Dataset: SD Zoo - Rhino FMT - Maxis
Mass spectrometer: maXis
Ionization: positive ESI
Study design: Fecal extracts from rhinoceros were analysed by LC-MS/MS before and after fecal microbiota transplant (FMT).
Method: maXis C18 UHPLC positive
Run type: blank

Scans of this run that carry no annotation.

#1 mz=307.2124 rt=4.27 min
84.959;0.101
121.014;0.284
131.001;0.144
132.961;0.087
137.008;0.535
139.007;0.089
149.014;0.088
153.004;0.449
155.018;0.317
157.016;0.086
171.014;1.000
172.014;0.310
174.998;0.071
193.011;0.082
219.070;0.077
223.120;0.115
233.143;0.108
251.161;0.078

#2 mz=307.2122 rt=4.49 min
114.015;0.049
119.000;0.036
121.014;0.562
137.008;0.423
138.009;0.058
139.007;0.048
149.017;0.058
153.003;0.501
154.005;0.042
155.020;0.428
171.014;1.000
172.015;0.142
173.012;0.082
205.107;0.058
223.118;0.092
233.138;0.068
239.112;0.076
243.101;0.042

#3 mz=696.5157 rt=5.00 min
123.043;0.048
250.178;1.000
251.181;0.157
469.336;0.216
470.330;0.050
561.990;0.035

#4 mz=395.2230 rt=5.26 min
123.041;0.070
209.078;0.118
377.215;0.150
393.197;0.037
395.222;1.000

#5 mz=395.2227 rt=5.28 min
123.040;0.138
149.011;0.153
209.076;0.067
237.108;0.126
277.140;0.072
297.988;0.073
377.219;0.084
379.318;0.054
395.223;1.000

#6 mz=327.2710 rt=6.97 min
77.006;1.000
81.072;0.076
95.016;0.486
96.019;0.081
103.021;0.076
109.101;0.068
111.065;0.063
117.037;0.146
121.064;0.095
123.042;0.078
123.083;0.114
129.072;0.063
143.089;0.069
175.113;0.069
179.068;0.063
237.111;0.119
309.261;0.088
325.159;0.114

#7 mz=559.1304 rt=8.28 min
123.043;0.095
137.056;0.052
179.107;0.040
181.078;0.052
195.100;0.088
197.079;0.056
209.082;0.030
223.060;0.042
235.129;0.030
237.110;0.072
238.111;0.037
271.114;0.038
295.151;0.080
301.056;0.048
311.146;0.045
357.073;0.047
369.191;0.032
559.130;1.000

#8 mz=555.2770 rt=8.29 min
123.043;0.532
137.056;0.252
181.084;0.321
223.064;0.811
225.043;0.597
235.129;0.175
237.109;0.606
251.124;0.213
281.053;0.220
285.011;0.423
295.150;0.346
297.129;0.190
299.063;0.475
301.059;0.177
355.069;1.000
356.070;0.374
357.067;0.183
371.103;0.237

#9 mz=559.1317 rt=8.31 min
123.040;0.068
151.072;0.020
181.083;0.029
195.100;0.018
197.082;0.027
209.079;0.025
211.093;0.025
223.064;0.034
223.094;0.024
237.107;0.045
287.006;0.029
295.158;0.022
299.062;0.020
300.061;0.025
301.059;0.020
357.062;0.023
557.294;0.024
559.132;1.000

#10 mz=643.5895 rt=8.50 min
121.014;0.252
123.041;0.198
137.009;0.364
153.004;0.494
155.019;0.380
171.014;1.000
172.014;0.138
181.085;0.122
195.100;0.139
209.080;0.233
237.106;0.200
239.123;0.108
311.148;0.118
325.160;0.125
351.172;0.106
391.307;0.513
392.311;0.203
643.585;0.299

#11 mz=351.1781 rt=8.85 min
61.012;0.137
99.063;0.285
117.072;0.202
123.042;0.283
131.088;0.137
179.068;0.228
181.084;0.131
193.084;0.163
209.078;0.204
223.094;0.140
233.116;0.115
235.093;0.765
237.109;0.306
293.136;1.000
294.136;0.181
295.150;0.130
349.182;0.161
351.175;0.623

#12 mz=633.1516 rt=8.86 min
123.042;0.051
137.057;0.032
181.084;0.042
195.101;0.027
197.076;0.036
223.061;0.033
225.063;0.025
237.112;0.034
251.126;0.027
285.011;0.025
301.063;0.026
313.161;0.020
329.157;0.031
355.069;0.026
356.068;0.029
357.068;0.058
631.331;0.026
633.150;1.000

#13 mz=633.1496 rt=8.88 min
123.042;0.025
137.058;0.025
195.098;0.022
197.077;0.015
223.064;0.031
224.068;0.016
237.108;0.015
285.004;0.014
287.010;0.015
299.064;0.015
301.060;0.036
311.146;0.018
329.155;0.018
355.068;0.026
356.075;0.017
357.068;0.065
358.072;0.014
633.150;1.000

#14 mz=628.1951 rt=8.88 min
123.041;0.134
167.054;0.108
209.079;0.126
223.063;0.451
225.042;0.280
237.109;0.143
266.999;0.168
281.052;0.214
285.009;0.339
286.010;0.129
299.062;0.572
300.062;0.135
355.070;1.000
356.069;0.402
357.069;0.203
359.031;0.273
360.027;0.107
371.100;0.201

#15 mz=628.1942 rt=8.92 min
123.041;0.339
137.058;0.259
171.015;0.208
181.086;0.216
209.076;0.202
223.065;0.517
224.065;0.189
225.042;0.270
237.111;0.277
285.011;0.490
295.151;0.213
299.061;0.383
311.146;0.225
341.156;0.205
355.069;1.000
356.069;0.528
359.028;0.305
369.186;0.194

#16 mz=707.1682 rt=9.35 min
123.041;0.036
137.059;0.027
177.089;0.014
179.065;0.012
216.923;0.011
223.062;0.024
237.114;0.023
238.113;0.014
255.124;0.010
295.149;0.013
301.056;0.020
307.149;0.012
351.183;0.014
355.067;0.018
356.070;0.017
357.068;0.022
361.020;0.011
707.169;1.000

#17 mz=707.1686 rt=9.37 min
123.042;0.021
181.086;0.011
193.081;0.009
197.078;0.010
223.065;0.012
225.063;0.009
237.110;0.016
255.122;0.008
267.120;0.009
295.151;0.012
299.067;0.013
309.169;0.009
355.070;0.025
356.072;0.021
357.068;0.030
361.024;0.011
705.370;0.010
707.168;1.000

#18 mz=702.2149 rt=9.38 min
123.041;0.163
149.044;0.119
167.058;0.104
223.063;0.391
225.043;0.192
281.052;0.101
285.012;0.271
299.063;0.425
300.061;0.110
341.017;0.098
355.070;1.000
356.069;0.340
357.067;0.173
359.028;0.465
360.032;0.163
371.102;0.293
372.102;0.114
429.091;0.178

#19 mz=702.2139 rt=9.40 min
123.042;0.207
149.045;0.148
167.056;0.195
223.063;0.521
225.042;0.263
251.127;0.148
285.011;0.335
299.062;0.955
300.059;0.232
341.018;0.175
355.072;1.000
356.068;0.507
357.069;0.246
359.029;0.687
360.023;0.239
371.101;0.245
385.180;0.168
429.088;0.335

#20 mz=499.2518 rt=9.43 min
123.041;0.693
137.058;0.449
177.087;0.209
179.067;0.290
181.083;0.370
193.083;0.369
195.100;0.408
197.079;0.171
223.093;0.240
235.129;0.246
237.109;1.000
237.144;0.147
251.126;0.206
267.116;0.185
295.151;0.375
309.163;0.188
497.274;0.203
499.246;0.191

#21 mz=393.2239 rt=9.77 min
123.042;0.552
134.096;0.382
163.076;0.342
179.066;0.324
181.081;0.504
209.077;0.421
221.116;0.320
223.093;1.000
237.114;0.471
249.109;0.324
277.144;0.376
289.181;0.328
319.186;0.278
333.163;0.475
335.144;0.336
335.182;0.841
391.201;0.685
391.245;0.363

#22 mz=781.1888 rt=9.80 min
123.042;0.031
179.067;0.026
193.084;0.021
209.079;0.019
211.095;0.021
216.925;0.016
223.062;0.023
237.110;0.028
299.061;0.022
300.060;0.017
351.184;0.016
355.067;0.042
356.069;0.036
357.071;0.041
369.191;0.030
397.185;0.016
409.227;0.022
781.189;1.000

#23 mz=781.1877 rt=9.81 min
123.041;0.022
167.057;0.010
195.098;0.020
223.095;0.019
224.065;0.012
237.109;0.024
255.121;0.013
299.061;0.016
301.058;0.010
355.068;0.026
356.070;0.028
357.068;0.032
358.071;0.010
359.030;0.011
367.174;0.011
373.105;0.010
425.216;0.011
781.188;1.000

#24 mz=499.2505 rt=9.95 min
123.041;0.762
137.057;0.348
179.069;0.255
181.083;0.511
184.891;0.210
193.083;0.322
195.099;0.534
197.078;0.276
209.078;0.217
223.093;0.257
235.130;0.282
237.110;1.000
251.124;0.293
253.104;0.198
295.150;0.423
309.163;0.223
311.149;0.213
497.270;0.295

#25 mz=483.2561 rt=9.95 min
123.042;0.519
137.057;0.153
177.088;0.122
179.067;0.141
181.082;0.250
193.083;0.356
195.098;0.393
209.077;0.190
209.114;0.150
223.097;0.256
235.133;0.179
237.110;1.000
238.115;0.127
251.126;0.210
293.136;0.129
295.152;0.521
481.263;0.228
483.256;0.326

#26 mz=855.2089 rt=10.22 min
123.041;0.032
137.057;0.036
197.081;0.024
226.951;0.032
237.110;0.031
285.009;0.028
295.151;0.026
299.065;0.024
311.149;0.021
355.069;0.048
356.072;0.052
357.066;0.035
369.189;0.021
373.102;0.025
425.220;0.025
431.089;0.024
853.463;0.043
855.207;1.000

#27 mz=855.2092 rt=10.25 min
123.044;0.017
197.079;0.017
209.081;0.022
216.924;0.018
223.064;0.018
223.095;0.016
226.951;0.021
237.108;0.016
295.153;0.016
299.063;0.026
355.069;0.050
356.071;0.029
357.068;0.037
360.032;0.017
361.026;0.023
430.091;0.021
853.467;0.033
855.208;1.000

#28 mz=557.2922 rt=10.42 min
123.042;0.838
137.057;0.321
179.068;0.295
181.083;0.809
195.100;0.374
197.079;0.370
216.922;0.245
223.095;0.239
226.953;0.216
235.131;0.391
237.110;1.000
251.126;0.292
295.152;0.573
309.166;0.231
311.145;0.284
369.186;0.227
555.318;0.345
557.300;0.284

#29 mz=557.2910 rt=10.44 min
123.041;0.675
137.057;0.323
158.965;0.302
179.067;0.307
181.084;0.508
193.084;0.306
195.099;0.390
197.079;0.441
223.096;0.247
226.951;0.230
235.130;0.273
237.110;1.000
251.125;0.309
295.151;0.610
311.145;0.379
351.177;0.233
353.197;0.235
557.293;0.326

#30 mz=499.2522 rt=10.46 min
123.041;0.945
137.058;0.317
158.965;0.530
179.069;0.441
181.084;0.602
193.083;0.409
195.101;0.414
197.079;0.338
223.095;0.377
226.950;0.259
235.133;0.321
237.111;1.000
251.129;0.403
267.120;0.281
295.154;0.668
309.170;0.403
369.192;0.240
497.274;0.273

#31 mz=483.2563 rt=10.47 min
123.042;0.657
165.053;0.200
179.066;0.367
181.084;0.719
193.080;0.228
195.098;0.316
209.079;0.238
221.114;0.266
223.094;0.217
235.129;0.224
237.110;1.000
251.126;0.355
253.140;0.227
295.151;0.499
351.178;0.205
353.192;0.197
481.266;0.371
483.257;0.368

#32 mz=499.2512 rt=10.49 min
90.978;0.300
123.042;0.961
137.057;0.317
158.964;0.439
179.069;0.579
181.083;0.891
193.084;0.304
195.099;0.688
197.078;0.297
209.077;0.295
235.128;0.345
237.110;1.000
251.126;0.361
253.105;0.297
295.153;0.305
309.169;0.324
325.163;0.305
369.189;0.305

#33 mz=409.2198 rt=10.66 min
123.042;0.293
163.072;0.131
179.068;0.707
179.104;0.129
193.084;0.151
195.100;0.297
205.045;0.156
209.079;0.163
223.094;0.373
235.131;0.143
237.109;1.000
291.159;0.149
295.152;0.193
349.165;0.202
351.179;0.277
407.202;0.226
407.241;0.143
409.217;0.505

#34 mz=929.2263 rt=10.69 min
123.044;0.054
197.080;0.051
200.951;0.058
216.923;0.088
226.951;0.246
237.106;0.088
295.150;0.070
299.062;0.063
309.169;0.057
352.896;0.070
355.069;0.153
357.064;0.076
361.034;0.049
362.922;0.049
367.169;0.059
553.262;0.051
555.282;0.059
929.225;1.000

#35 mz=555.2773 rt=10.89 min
90.976;0.269
123.041;0.520
137.058;0.358
158.964;0.339
179.068;0.283
181.083;0.529
193.082;0.413
195.100;0.451
197.078;0.417
209.077;0.368
226.951;0.312
237.109;1.000
251.124;0.340
255.122;0.292
295.150;0.570
311.147;0.473
553.302;0.344
555.276;0.314

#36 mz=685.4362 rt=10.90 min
123.042;0.049
137.057;0.044
181.083;0.035
193.084;0.041
195.098;0.031
197.080;0.031
209.078;0.037
216.923;0.037
226.948;0.044
237.110;0.055
251.125;0.032
295.150;0.057
325.165;0.029
329.154;0.032
351.179;0.029
365.198;0.027
369.189;0.035
685.436;1.000

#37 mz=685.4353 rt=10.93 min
123.041;0.065
137.058;0.036
163.073;0.020
181.083;0.036
195.098;0.022
197.078;0.023
209.079;0.035
237.109;0.044
251.124;0.023
295.152;0.026
311.145;0.030
323.148;0.027
325.163;0.025
329.158;0.026
367.175;0.022
369.186;0.022
385.182;0.027
685.436;1.000

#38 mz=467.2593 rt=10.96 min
121.062;0.214
123.042;0.388
163.074;0.198
179.069;0.432
181.083;0.284
193.083;0.299
195.098;0.404
209.079;0.219
223.094;0.314
235.130;0.401
237.109;1.000
277.140;0.246
279.120;0.206
293.136;0.243
295.155;0.458
407.203;0.240
465.243;0.434
467.258;0.521

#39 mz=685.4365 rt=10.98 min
123.042;0.024
132.988;0.011
137.059;0.012
158.964;0.011
179.071;0.013
181.083;0.014
193.084;0.011
197.079;0.023
216.921;0.011
226.953;0.014
237.109;0.017
251.126;0.011
295.153;0.020
323.148;0.019
325.162;0.011
329.155;0.011
385.181;0.011
685.437;1.000

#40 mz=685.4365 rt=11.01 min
123.042;0.024
137.057;0.010
158.963;0.010
181.082;0.018
193.086;0.012
197.078;0.014
216.922;0.009
237.109;0.022
251.126;0.011
267.120;0.011
295.154;0.011
309.169;0.010
311.147;0.013
325.163;0.011
329.159;0.010
385.181;0.013
683.358;0.009
685.436;1.000

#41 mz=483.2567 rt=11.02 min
123.042;0.373
137.057;0.236
177.090;0.252
179.067;0.396
181.083;0.363
193.082;0.215
195.101;0.480
197.079;0.186
209.077;0.265
223.093;0.201
235.130;0.316
237.109;1.000
251.125;0.224
293.135;0.191
295.152;0.447
351.177;0.209
481.275;0.302
483.258;0.271

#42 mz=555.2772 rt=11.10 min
123.042;0.615
158.964;0.216
181.082;0.494
195.099;0.614
197.077;0.281
209.078;0.298
211.093;0.291
216.921;0.279
223.094;0.307
226.951;0.516
235.128;0.241
237.109;1.000
251.123;0.238
293.134;0.289
295.151;0.741
309.166;0.224
311.146;0.250
555.283;0.210

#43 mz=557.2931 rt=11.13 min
123.042;1.000
137.057;0.481
158.964;0.533
179.067;0.265
181.085;0.604
193.084;0.262
195.100;0.632
197.079;0.372
223.095;0.255
226.951;0.480
237.111;0.812
251.125;0.460
267.118;0.268
295.151;0.652
369.189;0.347
425.216;0.270
555.308;0.392
557.290;0.386

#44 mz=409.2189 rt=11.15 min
123.042;0.245
137.058;0.185
177.090;0.235
179.069;0.816
179.103;0.229
181.083;0.220
193.085;0.207
195.098;0.258
223.093;0.404
235.132;0.238
237.110;1.000
293.136;0.234
295.147;0.229
349.163;0.213
351.178;0.384
407.204;0.247
407.239;0.199
409.216;0.535

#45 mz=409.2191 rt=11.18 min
123.042;0.452
177.088;0.182
179.068;0.839
179.105;0.223
181.083;0.248
193.084;0.253
195.097;0.326
205.044;0.179
209.077;0.227
223.096;0.406
237.110;1.000
277.140;0.176
293.133;0.208
295.155;0.189
349.199;0.181
351.177;0.390
407.201;0.342
409.217;0.550

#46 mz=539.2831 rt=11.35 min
123.041;0.183
137.057;0.072
158.963;0.091
179.067;0.099
181.085;0.115
193.084;0.082
195.098;0.145
209.077;0.069
235.133;0.073
237.110;0.266
281.296;0.132
282.280;1.000
283.285;0.197
295.152;0.160
299.305;0.186
311.146;0.096
353.197;0.095
409.217;0.075

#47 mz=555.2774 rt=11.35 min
123.042;1.000
137.058;0.393
158.966;0.381
179.069;0.416
181.083;0.838
193.084;0.542
195.100;0.693
197.079;0.435
216.922;0.498
226.953;0.368
235.131;0.441
237.110;0.958
251.125;0.526
295.151;0.563
311.148;0.554
553.264;0.372
553.291;0.370
555.285;0.421

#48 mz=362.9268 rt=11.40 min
90.976;1.000
123.044;0.140
158.964;0.719
163.073;0.113
179.067;0.122
191.066;0.095
193.081;0.150
226.950;0.139
237.110;0.216
293.134;0.100
295.113;0.092
305.139;0.100
305.206;0.107
307.151;0.192
361.145;0.137
361.196;0.123
361.235;0.214
361.271;0.107

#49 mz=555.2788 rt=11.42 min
90.977;0.397
123.042;1.000
137.059;0.347
158.964;0.471
179.068;0.496
181.083;0.703
193.085;0.321
195.101;0.451
197.080;0.434
209.079;0.366
223.093;0.382
226.952;0.720
237.111;0.961
251.124;0.670
255.122;0.431
295.153;0.546
311.147;0.332
553.275;0.381

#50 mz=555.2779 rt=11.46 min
90.977;0.450
123.042;0.792
137.059;0.648
158.965;0.497
179.067;0.471
181.083;0.924
193.083;0.422
195.099;0.705
226.951;0.661
235.133;0.523
237.109;1.000
251.124;0.479
253.143;0.439
293.137;0.492
295.152;0.909
309.166;0.391
311.145;0.445
351.177;0.408

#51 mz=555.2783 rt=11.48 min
123.042;0.907
137.058;0.527
158.966;0.700
179.067;0.585
181.084;0.898
193.083;0.473
195.100;0.469
197.078;0.530
209.080;0.476
223.094;0.485
226.952;0.496
235.128;0.476
237.109;1.000
251.125;0.519
295.154;0.619
311.146;0.469
553.270;0.321
555.273;0.369

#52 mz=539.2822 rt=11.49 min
123.042;0.609
179.068;0.342
181.084;0.326
193.083;0.230
195.098;0.463
209.077;0.246
223.096;0.178
235.130;0.290
237.108;0.640
251.127;0.456
255.121;0.201
282.279;1.000
293.135;0.202
295.151;0.542
351.176;0.230
537.264;0.203
537.305;0.225
539.277;0.241

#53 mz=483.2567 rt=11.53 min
123.041;0.683
137.058;0.246
179.067;0.361
181.084;0.486
193.084;0.210
195.099;0.459
197.080;0.189
221.116;0.274
223.094;0.370
235.129;0.272
237.110;1.000
251.126;0.221
293.137;0.211
295.150;0.544
351.182;0.191
481.244;0.307
481.273;0.351
483.251;0.252

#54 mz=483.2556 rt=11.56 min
123.041;0.623
137.059;0.189
177.089;0.192
179.068;0.443
181.085;0.588
193.085;0.299
195.099;0.534
197.080;0.174
209.080;0.240
209.114;0.186
221.112;0.197
223.094;0.262
235.131;0.278
237.108;1.000
251.129;0.177
295.152;0.641
481.275;0.489
483.257;0.266

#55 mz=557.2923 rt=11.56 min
123.041;0.908
137.059;0.385
158.964;0.601
179.069;0.540
181.084;1.000
193.085;0.526
195.099;0.761
197.077;0.519
216.923;0.319
223.094;0.371
226.951;0.551
235.131;0.360
237.109;0.871
251.125;0.450
295.150;0.756
296.155;0.317
311.146;0.539
555.281;0.428

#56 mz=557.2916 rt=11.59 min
90.977;0.396
123.043;0.753
137.057;0.603
158.965;0.547
179.104;0.475
181.083;0.982
193.084;0.641
195.098;0.751
197.078;0.503
209.078;0.672
216.924;0.524
223.096;0.421
226.952;0.713
237.111;1.000
251.126;0.405
267.122;0.519
295.152;0.822
311.146;0.536

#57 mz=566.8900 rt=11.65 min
90.977;0.240
123.042;0.252
137.059;0.120
156.990;0.096
158.965;0.759
177.090;0.100
179.067;0.088
181.083;0.133
193.082;0.093
195.099;0.091
209.078;0.149
223.095;0.142
226.953;1.000
237.108;0.256
267.115;0.096
277.142;0.089
295.114;0.089
295.152;0.166

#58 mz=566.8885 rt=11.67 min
90.978;0.278
123.040;0.115
158.965;0.756
179.070;0.081
181.083;0.115
193.081;0.108
195.099;0.103
209.078;0.159
226.951;1.000
237.108;0.181
249.108;0.087
251.128;0.112
265.107;0.124
295.152;0.157
311.146;0.094
323.150;0.089
565.293;0.085
565.336;0.151
